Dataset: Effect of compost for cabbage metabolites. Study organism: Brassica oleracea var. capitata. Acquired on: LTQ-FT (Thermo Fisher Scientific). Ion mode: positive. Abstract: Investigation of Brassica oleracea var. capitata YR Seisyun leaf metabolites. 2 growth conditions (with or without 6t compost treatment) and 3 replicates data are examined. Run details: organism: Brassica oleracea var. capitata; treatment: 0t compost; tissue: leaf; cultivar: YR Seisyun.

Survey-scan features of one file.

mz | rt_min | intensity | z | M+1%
771.503 | 54.33 | 3.9e4 | 1 | 49
716.568 | 54.33 | 2.1e4 | - | -
540.947 | 54.36 | 2.7e4 | - | -
309.997 | 54.36 | 2.7e4 | - | -
1357.794 | 54.36 | 1.8e4 | 1 | 101
1185.176 | 54.36 | 1.6e4 | - | -
117.589 | 54.36 | 1.5e4 | - | -
780.565 | 54.36 | 1.1e4 | - | -
179.874 | 54.36 | 8.0e3 | - | -
766.508 | 54.39 | 1.7e4 | 1 | 56
363.188 | 54.39 | 9.6e3 | - | -
379.047 | 54.39 | 8.3e3 | - | -
866.600 | 54.42 | 1.3e4 | - | -
1139.694 | 54.42 | 1.1e4 | - | -
749.520 | 54.42 | 1.0e4 | - | -
223.528 | 54.42 | 9.2e3 | - | -
587.467 | 54.44 | 2.8e4 | 1 | 38
188.019 | 54.44 | 2.6e4 | - | -
282.279 | 54.44 | 1.6e4 | - | -
266.232 | 54.44 | 1.5e4 | - | -
269.815 | 54.44 | 1.2e4 | - | -
787.476 | 54.44 | 1.2e4 | - | -
561.818 | 54.47 | 2.7e4 | - | -
766.532 | 54.50 | 1.8e4 | 1 | 52
628.500 | 54.50 | 1.2e4 | - | -
562.846 | 54.50 | 8.9e3 | - | -
767.520 | 54.50 | 7.9e3 | - | -
926.585 | 54.53 | 4.9e4 | 1 | 58
808.558 | 54.53 | 2.0e4 | - | -
931.540 | 54.53 | 2.0e4 | 1 | 59
308.000 | 54.56 | 3.3e4 | - | -
609.293 | 54.56 | 2.9e4 | - | -
766.566 | 54.56 | 9.9e3 | - | -
1444.408 | 54.58 | 9.9e3 | - | -
888.584 | 54.58 | 9.2e3 | - | -
1101.612 | 54.58 | 8.8e3 | - | -
999.291 | 54.61 | 1.1e4 | - | -
1125.546 | 54.61 | 8.2e3 | - | -
852.249 | 54.64 | 1.0e4 | - | -
778.231 | 54.64 | 9.9e3 | - | -
1123.507 | 54.64 | 9.4e3 | - | -
1125.614 | 54.66 | 2.7e4 | - | -
380.040 | 54.66 | 1.8e4 | - | -
308.000 | 54.69 | 3.9e4 | - | -
235.165 | 54.69 | 3.7e4 | - | -
926.532 | 54.69 | 9.6e3 | - | -
378.018 | 54.72 | 1.6e4 | - | -
584.473 | 54.72 | 1.1e4 | - | -
377.047 | 54.72 | 9.9e3 | - | -
864.655 | 54.74 | 1.3e4 | - | -
470.357 | 54.79 | 1.4e4 | - | -
1133.743 | 54.79 | 1.2e4 | - | -
539.641 | 54.79 | 9.5e3 | - | -
1139.731 | 54.79 | 8.4e3 | - | -
1028.515 | 54.82 | 9.4e3 | 1 | 95
1222.348 | 54.82 | 9.2e3 | - | -
630.191 | 54.85 | 1.1e4 | - | -
998.289 | 54.85 | 9.2e3 | - | -
235.165 | 54.87 | 2.9e4 | - | -
266.232 | 54.90 | 1.7e4 | - | -
189.017 | 54.90 | 1.5e4 | - | -
926.270 | 54.90 | 9.5e3 | - | -
1124.796 | 54.90 | 9.3e3 | - | -
865.658 | 54.90 | 8.3e3 | - | -
939.603 | 54.92 | 1.9e4 | 1 | 74
1132.739 | 54.92 | 1.7e4 | - | -
570.509 | 54.92 | 1.6e4 | - | -
1118.651 | 54.92 | 1.3e4 | 1 | 85
844.689 | 54.95 | 2.8e4 | 1 | 64
1382.400 | 54.95 | 8.6e3 | - | -
188.018 | 55.03 | 3.4e4 | - | -
469.354 | 55.03 | 2.7e4 | - | -
539.620 | 55.03 | 1.6e4 | - | -
608.270 | 55.03 | 1.2e4 | - | -
545.944 | 55.06 | 4.9e4 | - | -
304.634 | 55.06 | 4.2e4 | 2 | 30
641.271 | 55.06 | 3.7e4 | - | -
810.455 | 55.06 | 3.6e4 | 1 | 51
189.018 | 55.06 | 3.5e4 | - | -
188.017 | 55.06 | 3.4e4 | - | -
304.636 | 55.06 | 3.2e4 | 2 | 41
540.927 | 55.06 | 3.2e4 | - | -
304.646 | 55.06 | 2.7e4 | - | -
1102.619 | 55.06 | 2.5e4 | - | -
834.410 | 55.06 | 2.4e4 | - | -
818.398 | 55.06 | 2.4e4 | - | -
189.015 | 55.06 | 2.4e4 | - | -
117.590 | 55.06 | 2.2e4 | - | -
1495.790 | 55.06 | 2.1e4 | - | -
579.271 | 55.06 | 2.0e4 | - | -
405.458 | 55.06 | 2.0e4 | - | -
269.809 | 55.06 | 1.9e4 | - | -
359.746 | 55.06 | 1.9e4 | - | -
189.019 | 55.06 | 1.8e4 | - | -
556.942 | 55.06 | 1.8e4 | - | -
405.201 | 55.06 | 1.8e4 | - | -
117.590 | 55.06 | 1.5e4 | - | -
818.368 | 55.06 | 1.4e4 | - | -
304.629 | 55.06 | 1.4e4 | - | -
223.523 | 55.06 | 1.2e4 | - | -
270.297 | 55.06 | 9.4e3 | - | -
1101.633 | 55.08 | 3.7e4 | - | -
819.417 | 55.08 | 2.8e4 | - | -
188.021 | 55.08 | 2.2e4 | - | -
269.812 | 55.08 | 1.7e4 | - | -
540.578 | 55.08 | 1.6e4 | - | -
117.591 | 55.08 | 1.2e4 | - | -
1123.721 | 55.11 | 2.8e4 | - | -
405.196 | 55.14 | 3.9e4 | - | -
540.596 | 55.14 | 3.1e4 | - | -
570.325 | 55.14 | 2.6e4 | - | -
405.447 | 55.14 | 2.5e4 | - | -
609.229 | 55.14 | 2.3e4 | - | -
609.314 | 55.14 | 2.3e4 | - | -
117.590 | 55.14 | 1.5e4 | - | -
359.753 | 55.14 | 1.5e4 | - | -
611.300 | 55.14 | 1.3e4 | - | -
405.205 | 55.14 | 1.0e4 | - | -
1103.639 | 55.14 | 9.7e3 | - | -
609.325 | 55.14 | 8.8e3 | - | -
1114.555 | 55.17 | 4.8e4 | 2 | 128
1080.556 | 55.17 | 3.9e4 | 3 | 102
810.957 | 55.17 | 3.3e4 | 1 | 20
405.451 | 55.17 | 1.8e4 | - | -
305.143 | 55.17 | 1.5e4 | - | -
154.000 | 55.17 | 1.4e4 | - | -
1361.714 | 55.17 | 1.3e4 | - | -
818.898 | 55.17 | 1.2e4 | - | -
153.998 | 55.17 | 9.8e3 | - | -
405.187 | 55.17 | 9.0e3 | - | -
810.340 | 55.20 | 5.0e4 | 2 | 75
405.210 | 55.20 | 3.3e4 | - | -
154.001 | 55.20 | 2.5e4 | - | -
304.647 | 55.20 | 2.3e4 | - | -
405.460 | 55.20 | 2.3e4 | - | -
378.047 | 55.20 | 1.8e4 | - | -
309.986 | 55.20 | 1.6e4 | - | -
534.937 | 55.20 | 1.4e4 | 3 | 99
610.241 | 55.20 | 1.4e4 | - | -
810.476 | 55.20 | 9.9e3 | 2 | 116
154.998 | 55.23 | 1.0e4 | - | -
405.698 | 55.23 | 8.3e3 | - | -
610.274 | 55.25 | 4.1e4 | - | -
811.902 | 55.25 | 3.0e4 | - | -
1080.220 | 55.25 | 2.4e4 | - | -
154.001 | 55.25 | 2.1e4 | - | -
812.401 | 55.25 | 8.9e3 | - | -
308.977 | 55.25 | 8.6e3 | - | -
154.998 | 55.25 | 8.5e3 | - | -
267.951 | 55.31 | 4.7e4 | - | -
311.988 | 55.31 | 2.2e4 | - | -
1495.782 | 55.31 | 1.4e4 | - | -
236.182 | 55.31 | 1.4e4 | - | -
153.998 | 55.31 | 1.3e4 | - | -
608.275 | 55.31 | 1.2e4 | 2 | 57
154.997 | 55.31 | 1.1e4 | - | -
625.252 | 55.31 | 8.3e3 | - | -
304.629 | 55.31 | 8.2e3 | - | -
380.032 | 55.39 | 2.6e4 | - | -
269.948 | 55.42 | 1.0e4 | - | -
267.951 | 55.51 | 4.3e4 | - | -
236.184 | 55.54 | 4.0e4 | - | -
154.001 | 55.56 | 1.7e4 | - | -
309.986 | 55.59 | 9.8e3 | - | -
570.326 | 55.65 | 8.4e3 | - | -
811.901 | 55.68 | 1.9e4 | - | -
1102.620 | 55.68 | 1.1e4 | - | -
305.136 | 55.68 | 1.1e4 | - | -
312.998 | 55.73 | 3.7e4 | - | -
810.842 | 55.73 | 2.9e4 | - | -
380.032 | 55.73 | 2.8e4 | - | -
541.282 | 55.73 | 2.3e4 | - | -
304.646 | 55.73 | 1.6e4 | - | -
269.948 | 55.73 | 1.5e4 | - | -
154.997 | 55.73 | 1.4e4 | - | -
539.611 | 55.73 | 9.4e3 | - | -
269.813 | 55.73 | 9.4e3 | - | -
313.992 | 55.73 | 9.2e3 | - | -
550.853 | 55.73 | 8.9e3 | - | -
203.096 | 55.73 | 8.4e3 | - | -
154.001 | 55.85 | 1.0e4 | - | -
236.184 | 55.96 | 3.1e4 | - | -
309.005 | 55.96 | 3.0e4 | - | -
235.179 | 55.99 | 4.0e4 | 1 | 10
377.041 | 56.02 | 9.5e3 | - | -
267.951 | 56.13 | 4.6e4 | - | -
610.296 | 56.13 | 2.3e4 | - | -
307.989 | 56.13 | 1.6e4 | - | -
154.000 | 56.13 | 1.5e4 | - | -
154.999 | 56.13 | 8.4e3 | - | -
235.183 | 56.16 | 3.2e4 | - | -
312.998 | 56.16 | 2.5e4 | - | -
154.001 | 56.16 | 1.6e4 | - | -
309.986 | 56.16 | 1.2e4 | - | -
551.854 | 56.16 | 1.0e4 | - | -
534.937 | 56.16 | 1.0e4 | - | -
311.002 | 56.25 | 2.7e4 | - | -
1124.722 | 56.28 | 1.2e4 | - | -
609.230 | 56.31 | 8.7e3 | - | -
1101.632 | 56.57 | 2.1e4 | - | -
